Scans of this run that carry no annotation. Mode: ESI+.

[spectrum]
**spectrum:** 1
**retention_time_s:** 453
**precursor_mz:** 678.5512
| mass | INTENSITY |
| :-: | :-: |
| 184.0690 | 14 |
| 184.0767 | 9 |
| 185.0633 | 4 |
| 634.9943 | 9 |
| 678.5550 | 100 |

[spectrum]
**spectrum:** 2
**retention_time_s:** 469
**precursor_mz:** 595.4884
| mass | INTENSITY |
| :-: | :-: |
| 241.0558 | 5 |
| 244.9675 | 5 |
| 271.1468 | 5 |
| 307.1727 | 5 |
| 317.1174 | 5 |
| 357.0748 | 5 |
| 401.3220 | 5 |
| 507.9776 | 5 |
| 528.6078 | 5 |
| 535.1933 | 5 |
| 535.2424 | 5 |
| 535.8865 | 5 |
| 537.4150 | 5 |
| 586.3714 | 5 |
| 595.4833 | 100 |
| 595.4902 | 45 |

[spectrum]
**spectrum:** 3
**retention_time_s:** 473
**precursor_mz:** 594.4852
| mass | INTENSITY |
| :-: | :-: |
| 60.0566 | 2 |
| 509.2009 | 2 |
| 534.2162 | 2 |
| 536.4064 | 2 |
| 550.7752 | 2 |
| 550.8515 | 2 |
| 585.9162 | 2 |
| 592.6420 | 2 |
| 594.4871 | 100 |
| 594.4940 | 60 |

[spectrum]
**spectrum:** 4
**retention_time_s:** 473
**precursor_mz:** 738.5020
| mass | INTENSITY |
| :-: | :-: |
| 682.4369 | 7 |
| 738.4942 | 73 |
| 738.5019 | 77 |
| 738.5096 | 100 |

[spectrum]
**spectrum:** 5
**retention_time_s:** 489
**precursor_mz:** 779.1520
| mass | INTENSITY |
| :-: | :-: |
| 721.5955 | 100 |

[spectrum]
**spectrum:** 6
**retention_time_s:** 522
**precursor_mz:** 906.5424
| mass | INTENSITY |
| :-: | :-: |
| 848.6049 | 49 |
| 848.6213 | 49 |
| 862.5112 | 22 |
| 906.5371 | 71 |
| 906.5456 | 100 |

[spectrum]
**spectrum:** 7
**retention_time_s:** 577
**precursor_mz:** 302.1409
| mass | INTENSITY |
| :-: | :-: |
| 97.1003 | 7 |
| 115.0771 | 7 |
| 215.1630 | 7 |
| 241.9851 | 7 |
| 242.1016 | 7 |
| 243.1800 | 7 |
| 253.2138 | 7 |
| 260.9545 | 7 |
| 267.2365 | 7 |
| 274.1216 | 7 |
| 284.9663 | 7 |
| 285.2454 | 7 |
| 302.1422 | 100 |

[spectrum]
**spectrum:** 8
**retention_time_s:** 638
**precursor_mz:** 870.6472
| mass | INTENSITY |
| :-: | :-: |
| 811.6041 | 11 |
| 812.5745 | 11 |
| 812.5865 | 21 |
| 812.5946 | 24 |
| 812.6067 | 42 |
| 812.6228 | 24 |
| 812.6389 | 11 |
| 870.6342 | 46 |
| 870.6426 | 100 |
| 870.6551 | 49 |

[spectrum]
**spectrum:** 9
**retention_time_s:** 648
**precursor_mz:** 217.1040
| mass | INTENSITY |
| :-: | :-: |
| 98.9716 | 15 |
| 158.0118 | 55 |
| 158.0172 | 30 |
| 175.9844 | 10 |
| 217.1046 | 100 |

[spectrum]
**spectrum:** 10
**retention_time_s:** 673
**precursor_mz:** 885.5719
| mass | INTENSITY |
| :-: | :-: |
| 786.5551 | 16 |
| 786.5750 | 52 |
| 786.5829 | 57 |
| 786.5988 | 94 |
| 786.6106 | 67 |
| 885.5603 | 100 |

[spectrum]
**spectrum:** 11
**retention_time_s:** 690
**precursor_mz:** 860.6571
| mass | INTENSITY |
| :-: | :-: |
| 786.5847 | 50 |
| 786.6044 | 100 |
| 787.6192 | 15 |
| 860.6512 | 38 |
| 860.6595 | 64 |

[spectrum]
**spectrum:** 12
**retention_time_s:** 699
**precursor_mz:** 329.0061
| mass | INTENSITY |
| :-: | :-: |
| 98.9815 | 16 |
| 98.9843 | 12 |
| 174.9906 | 28 |
| 174.9981 | 20 |
| 176.9849 | 16 |
| 251.0014 | 12 |
| 252.9931 | 24 |
| 252.9999 | 24 |
| 253.0043 | 24 |
| 329.0018 | 100 |

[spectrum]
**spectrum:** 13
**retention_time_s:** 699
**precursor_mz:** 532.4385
| mass | INTENSITY |
| :-: | :-: |
| 329.2043 | 8 |
| 329.2094 | 10 |
| 329.2145 | 18 |
| 473.0148 | 5 |
| 515.1805 | 5 |
| 515.3666 | 8 |
| 515.3890 | 21 |
| 515.4051 | 100 |
| 515.4115 | 57 |
| 515.4211 | 57 |
| 515.4340 | 18 |
| 532.4380 | 38 |
| 532.4446 | 48 |

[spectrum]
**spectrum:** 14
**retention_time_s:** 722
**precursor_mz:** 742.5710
| mass | INTENSITY |
| :-: | :-: |
| 483.3596 | 5 |
| 520.9379 | 5 |
| 528.7418 | 5 |
| 624.2896 | 5 |
| 655.2970 | 5 |
| 668.2252 | 5 |
| 683.4868 | 5 |
| 709.2418 | 5 |
| 711.7387 | 5 |
| 712.2062 | 5 |
| 712.7078 | 5 |
| 716.3183 | 5 |
| 720.1995 | 5 |
| 742.5634 | 95 |
| 742.5711 | 100 |

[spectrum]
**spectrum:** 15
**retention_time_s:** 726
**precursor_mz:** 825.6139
| mass | INTENSITY |
| :-: | :-: |
| 797.6465 | 7 |
| 825.6085 | 100 |
| 825.6248 | 57 |

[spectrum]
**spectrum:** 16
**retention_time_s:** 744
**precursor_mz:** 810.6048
| mass | INTENSITY |
| :-: | :-: |
| 182.0752 | 4 |
| 752.5554 | 27 |
| 810.5942 | 100 |
| 810.6143 | 68 |

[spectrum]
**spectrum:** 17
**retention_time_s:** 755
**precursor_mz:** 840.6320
| mass | INTENSITY |
| :-: | :-: |
| 184.0788 | 2 |
| 674.8581 | 2 |
| 736.7824 | 2 |
| 753.5828 | 4 |
| 778.8034 | 2 |
| 795.7428 | 2 |
| 796.6039 | 2 |
| 796.6597 | 2 |
| 796.8911 | 2 |
| 797.1503 | 2 |
| 809.6048 | 2 |
| 840.6266 | 67 |
| 840.6348 | 100 |

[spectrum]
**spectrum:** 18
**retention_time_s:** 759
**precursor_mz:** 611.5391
| mass | INTENSITY |
| :-: | :-: |
| 313.2744 | 16 |
| 314.2855 | 13 |
| 576.4779 | 13 |
| 576.4881 | 20 |
| 576.5016 | 29 |
| 576.5085 | 39 |
| 576.5186 | 29 |
| 594.5252 | 13 |
| 611.5397 | 100 |

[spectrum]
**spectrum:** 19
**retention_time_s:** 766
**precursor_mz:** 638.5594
| mass | INTENSITY |
| :-: | :-: |
| 337.2773 | 6 |
| 338.2770 | 6 |
| 339.2861 | 6 |
| 340.2888 | 9 |
| 341.2956 | 12 |
| 603.5094 | 15 |
| 603.5163 | 9 |
| 603.5267 | 21 |
| 603.5475 | 9 |
| 621.5102 | 9 |
| 638.5574 | 100 |
| 638.5646 | 41 |

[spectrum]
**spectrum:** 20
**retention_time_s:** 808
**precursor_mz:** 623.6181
| mass | INTENSITY |
| :-: | :-: |
| 59.0646 | 7 |
| 614.9333 | 7 |
| 621.6964 | 7 |
| 623.6108 | 100 |
| 623.6179 | 92 |

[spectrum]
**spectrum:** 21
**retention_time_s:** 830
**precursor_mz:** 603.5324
| mass | INTENSITY |
| :-: | :-: |
| 81.0731 | 2 |
| 543.4120 | 2 |
| 544.2589 | 2 |
| 545.4758 | 2 |
| 573.4318 | 2 |
| 603.5294 | 100 |

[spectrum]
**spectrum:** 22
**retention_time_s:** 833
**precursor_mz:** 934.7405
| mass | INTENSITY |
| :-: | :-: |
| 876.6523 | 47 |
| 876.6733 | 94 |
| 876.6900 | 100 |
| 876.7109 | 26 |
| 934.7365 | 80 |
| 934.7452 | 69 |
| 934.7538 | 58 |

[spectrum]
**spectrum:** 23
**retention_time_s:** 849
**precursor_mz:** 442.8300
| mass | INTENSITY |
| :-: | :-: |
| 404.3047 | 10 |
| 404.3104 | 16 |
| 413.2917 | 21 |
| 413.3061 | 100 |
| 413.3147 | 74 |
| 413.3204 | 84 |
| 413.8060 | 16 |
| 413.8261 | 21 |
| 442.8352 | 74 |

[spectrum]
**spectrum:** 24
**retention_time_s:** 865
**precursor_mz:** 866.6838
| mass | INTENSITY |
| :-: | :-: |
| 823.6395 | 19 |
| 823.6678 | 34 |
| 824.6697 | 26 |
| 825.6763 | 19 |
| 866.6868 | 100 |
| 866.6951 | 86 |

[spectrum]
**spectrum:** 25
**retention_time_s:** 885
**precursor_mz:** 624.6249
| mass | INTENSITY |
| :-: | :-: |
| 606.6114 | 9 |
| 624.6157 | 73 |
| 624.6262 | 91 |
| 624.6333 | 100 |

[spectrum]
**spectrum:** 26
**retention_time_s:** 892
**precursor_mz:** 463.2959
| mass | INTENSITY |
| :-: | :-: |
| 430.0902 | 36 |
| 446.1092 | 57 |
| 446.1211 | 57 |
| 463.2904 | 100 |
| 463.3026 | 57 |

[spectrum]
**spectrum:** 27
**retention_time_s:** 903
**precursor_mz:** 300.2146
| mass | INTENSITY |
| :-: | :-: |
| 58.0857 | 5 |
| 89.0617 | 14 |
| 133.0832 | 9 |
| 177.1087 | 9 |
| 180.9767 | 9 |
| 241.9184 | 9 |
| 283.1654 | 38 |
| 283.1749 | 100 |
| 283.1915 | 19 |
| 283.2201 | 5 |
| 283.2629 | 5 |
| 283.3009 | 5 |
| 284.1982 | 5 |

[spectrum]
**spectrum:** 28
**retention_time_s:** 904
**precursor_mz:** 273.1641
| mass | INTENSITY |
| :-: | :-: |
| 58.0772 | 8 |
| 215.0004 | 83 |
| 215.0046 | 75 |
| 273.1647 | 100 |

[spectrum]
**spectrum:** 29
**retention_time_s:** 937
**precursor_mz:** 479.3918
| mass | INTENSITY |
| :-: | :-: |
| 59.0647 | 6 |
| 84.0827 | 6 |
| 88.1138 | 100 |
| 88.1164 | 33 |
| 89.1153 | 18 |
| 479.3871 | 75 |
| 479.3933 | 90 |

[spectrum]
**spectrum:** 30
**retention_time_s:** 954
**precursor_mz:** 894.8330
| mass | INTENSITY |
| :-: | :-: |
| 834.9383 | 7 |
| 894.8300 | 78 |
| 894.8385 | 100 |

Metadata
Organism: Homo sapiens
Preparation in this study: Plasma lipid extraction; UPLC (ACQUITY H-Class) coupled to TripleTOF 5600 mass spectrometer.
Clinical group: healthy control
Material: plasma
Study: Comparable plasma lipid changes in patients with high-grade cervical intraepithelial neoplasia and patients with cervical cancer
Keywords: Cervical cancer, Lipid metabolism
